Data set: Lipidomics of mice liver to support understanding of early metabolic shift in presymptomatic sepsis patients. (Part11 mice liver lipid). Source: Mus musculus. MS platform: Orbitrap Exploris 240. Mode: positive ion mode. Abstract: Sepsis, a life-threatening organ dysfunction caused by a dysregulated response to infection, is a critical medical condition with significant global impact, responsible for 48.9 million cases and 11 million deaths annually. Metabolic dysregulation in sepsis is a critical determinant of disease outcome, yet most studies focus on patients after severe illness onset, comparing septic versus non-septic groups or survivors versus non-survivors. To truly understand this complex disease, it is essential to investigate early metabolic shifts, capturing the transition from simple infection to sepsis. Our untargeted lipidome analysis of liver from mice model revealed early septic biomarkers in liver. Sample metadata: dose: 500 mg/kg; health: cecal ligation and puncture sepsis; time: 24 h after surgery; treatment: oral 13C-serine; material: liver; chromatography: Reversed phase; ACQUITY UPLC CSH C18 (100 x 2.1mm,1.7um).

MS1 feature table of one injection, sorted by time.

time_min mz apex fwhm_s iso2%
0.99 762.558 2.0e5 5 -
0.99 311.222 1.7e5 7 -
0.99 550.330 1.4e5 3 -
0.99 720.280 1.4e5 3 -
0.99 606.296 1.3e5 3 -
0.99 782.250 1.2e5 3 -
0.99 704.254 1.2e5 3 -
1.00 850.543 5.4e5 5 20
1.00 442.295 2.8e5 3 -
1.00 425.775 2.4e5 3 -
1.00 468.309 1.7e5 3 -
1.00 369.206 1.4e5 3 -
1.01 674.505 4.2e5 5 -
1.02 472.343 6.2e5 3 -
1.02 630.479 5.0e5 5 10
1.02 633.351 1.6e5 3 -
1.02 371.241 1.4e5 10 -
1.04 430.405 8.5e5 3 -
1.04 586.453 5.4e5 4 -
1.04 781.982 4.0e5 4 -
1.04 548.275 3.7e5 3 -
1.04 566.322 3.1e5 3 -
1.04 355.284 3.0e5 3 -
1.04 521.657 2.7e5 4 -
1.04 564.240 2.7e5 3 -
1.04 277.216 2.4e5 3 -
1.04 418.353 2.3e5 5 -
1.04 628.292 1.8e5 4 -
1.04 385.274 1.8e5 3 -
1.04 694.198 1.4e5 3 -
1.05 398.327 2.3e5 4 -
1.05 395.277 1.7e5 3 -
1.05 632.227 1.5e5 4 -
1.06 275.201 9.5e5 3 -
1.06 542.426 5.5e5 5 -
1.06 446.400 3.7e5 4 -
1.06 203.086 2.5e5 5 -
1.06 672.280 1.3e5 3 -
1.07 494.324 1.1e6 5 6
1.07 202.078 1.1e6 7 -
1.07 299.078 1.0e6 3 -
1.07 281.051 8.7e5 3 13
1.07 542.322 7.5e5 3 -
1.07 225.043 7.4e5 3 -
1.07 300.061 5.8e5 3 -
1.07 355.070 5.7e5 3 16
1.07 224.063 5.4e5 3 -
1.07 225.060 4.4e5 3 -
1.07 604.292 4.3e5 3 -
1.07 301.058 2.7e5 3 -
1.07 448.186 2.3e5 3 -
1.07 430.065 2.2e5 3 -
1.07 420.154 2.0e5 3 -
1.07 248.059 1.9e5 3 -
1.07 227.022 1.7e5 3 -
1.07 554.288 1.6e5 3 -
1.07 558.296 1.5e5 5 -
1.07 412.863 1.4e5 71 -
1.07 207.033 1.3e5 3 -
1.07 734.249 1.1e5 4 -
1.08 448.342 1.1e6 3 -
1.08 498.400 4.8e5 5 -
1.08 396.332 3.5e5 9 -
1.08 571.359 3.3e5 3 -
1.08 572.335 1.8e5 3 -
1.08 233.190 1.8e5 3 -
1.08 524.275 1.6e5 3 -
1.08 379.306 1.4e5 4 -
1.08 540.241 1.3e5 3 -
1.09 620.358 2.9e5 3 -
1.09 564.295 2.7e5 3 -
1.09 592.327 1.3e5 5 -
1.10 454.374 4.2e5 5 -
1.10 335.279 3.3e5 4 -
1.10 352.306 1.6e5 5 -
1.11 478.293 1.2e6 4 7
1.11 732.547 1.5e5 5 -
1.12 410.348 2.9e5 5 -
1.12 291.253 2.7e5 3 -
1.12 528.309 1.3e5 3 -
1.13 530.288 1.9e5 3 -
1.13 688.521 1.6e5 6 -
1.15 482.324 3.2e5 4 -
1.15 349.295 1.9e5 4 -
1.15 295.227 1.2e5 3 -
1.16 644.495 1.7e5 6 -
1.17 600.468 2.0e5 6 -
1.17 571.359 1.6e5 3 -
1.18 305.269 1.2e5 4 -
1.19 366.337 2.0e5 3 -
1.21 232.928 2.2e5 81 -
1.21 301.216 1.9e5 5 -
1.22 282.279 1.2e6 3 12
1.22 300.290 8.0e5 3 11
1.22 302.224 2.1e5 3 -
1.23 458.348 1.3e5 3 -
1.26 732.547 1.2e5 4 -
1.27 414.321 1.9e5 4 -
1.28 330.337 4.3e5 4 -
1.28 284.331 2.0e5 4 -
